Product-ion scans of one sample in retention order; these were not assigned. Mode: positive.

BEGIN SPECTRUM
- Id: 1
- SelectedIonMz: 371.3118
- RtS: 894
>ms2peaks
• (226.061 999)
• (212.045 966)
• (215.973 840)
• (227.124 738)
• (240.078 673)
• (254.091 664)
• (268.109 596)
• (253.995 412)
• (198.030 353)
• (129.048 350)
• (311.864 311)
• (310.157 299)
• (328.168 293)
• (282.860 291)
END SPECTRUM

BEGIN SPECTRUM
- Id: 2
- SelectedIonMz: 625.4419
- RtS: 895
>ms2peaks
• (625.439 999)
• (605.424 980)
• (371.099 666)
• (607.430 652)
• (606.428 614)
• (372.100 609)
• (508.321 580)
• (355.065 495)
• (371.167 433)
• (452.659 409)
• (588.941 409)
• (445.123 390)
• (582.266 385)
• (311.163 380)
END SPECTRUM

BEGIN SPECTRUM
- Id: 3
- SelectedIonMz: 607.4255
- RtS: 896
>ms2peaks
• (310.156 999)
• (602.420 292)
• (311.161 203)
• (355.064 202)
• (566.403 187)
• (507.126 156)
• (527.044 145)
• (585.135 128)
• (584.410 117)
• (545.060 116)
• (551.124 113)
• (308.161 112)
• (464.696 111)
• (408.943 108)
END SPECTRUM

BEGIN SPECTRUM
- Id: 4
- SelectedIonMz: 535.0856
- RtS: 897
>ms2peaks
• (309.149 999)
• (327.162 198)
• (310.154 178)
• (337.180 141)
• (307.135 109)
• (311.159 93)
• (335.167 60)
• (486.124 60)
• (418.062 54)
• (221.954 53)
• (363.790 46)
• (382.784 44)
• (428.087 43)
• (330.925 41)
END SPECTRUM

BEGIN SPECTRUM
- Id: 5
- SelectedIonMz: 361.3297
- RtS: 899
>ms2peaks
• (358.979 999)
• (325.289 220)
• (301.834 209)
• (116.047 190)
• (231.966 151)
• (195.953 147)
• (151.090 139)
• (239.965 136)
• (322.084 132)
• (318.881 125)
• (276.798 120)
• (255.830 119)
• (240.815 118)
• (278.800 117)
END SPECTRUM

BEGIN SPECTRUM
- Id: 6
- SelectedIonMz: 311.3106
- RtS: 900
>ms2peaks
• (279.230 999)
• (256.262 748)
• (265.858 659)
• (283.868 611)
• (224.829 557)
• (254.865 525)
• (266.841 447)
• (309.127 440)
• (242.839 426)
• (248.834 405)
• (293.863 381)
• (277.215 365)
• (285.865 356)
• (273.877 346)
END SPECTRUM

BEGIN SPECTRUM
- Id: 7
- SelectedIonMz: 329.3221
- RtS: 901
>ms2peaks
• (285.276 999)
• (244.793 678)
• (285.820 356)
• (325.290 340)
• (174.987 326)
• (311.311 269)
• (262.805 247)
• (254.868 203)
• (326.293 202)
• (248.831 199)
• (247.799 193)
• (227.198 191)
• (275.199 188)
• (272.881 181)
END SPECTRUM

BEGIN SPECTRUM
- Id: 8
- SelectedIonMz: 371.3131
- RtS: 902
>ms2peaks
• (215.974 999)
• (129.049 663)
• (212.046 615)
• (253.996 552)
• (227.121 453)
• (260.874 435)
• (254.094 410)
• (368.387 370)
• (165.086 321)
• (226.061 318)
• (369.391 310)
• (244.790 285)
• (240.077 279)
• (192.958 275)
END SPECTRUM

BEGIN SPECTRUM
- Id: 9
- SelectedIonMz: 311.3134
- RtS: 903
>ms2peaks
• (185.890 999)
• (190.868 999)
• (256.260 999)
• (164.868 929)
• (203.901 904)
• (184.857 854)
• (172.856 847)
• (180.838 746)
• (205.834 721)
• (244.836 651)
• (250.896 645)
• (225.801 639)
• (156.988 607)
• (141.964 600)
END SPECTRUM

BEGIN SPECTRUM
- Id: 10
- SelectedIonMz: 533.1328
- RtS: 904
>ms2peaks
• (417.058 999)
• (435.068 495)
• (309.149 397)
• (329.212 378)
• (492.102 361)
• (515.410 354)
• (453.788 294)
• (453.038 287)
• (455.117 285)
• (474.052 280)
• (471.796 274)
• (486.125 267)
• (310.154 264)
• (504.135 262)
END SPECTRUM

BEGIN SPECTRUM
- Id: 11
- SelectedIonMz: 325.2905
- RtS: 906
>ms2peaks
• (190.867 999)
• (203.900 946)
• (279.089 870)
• (242.795 733)
• (172.859 648)
• (190.834 581)
• (162.829 519)
• (208.844 515)
• (148.927 511)
• (238.824 497)
• (225.803 488)
• (260.811 484)
• (201.041 431)
• (113.958 395)
END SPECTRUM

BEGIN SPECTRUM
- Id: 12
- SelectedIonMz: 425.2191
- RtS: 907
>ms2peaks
• (169.998 999)
• (212.044 680)
• (131.924 625)
• (141.965 521)
• (204.966 463)
• (182.070 453)
• (155.983 438)
• (137.102 415)
• (184.011 400)
• (240.075 390)
• (337.179 387)
• (313.206 362)
• (149.040 359)
• (198.030 301)
END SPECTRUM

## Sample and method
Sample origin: Aspergillus fumigatus
Instrument: impact II
Strain: CBS144.89
Medium: EG:JM
Study: Aspergillus fumigatus CBS144.89 in different media
MassIVE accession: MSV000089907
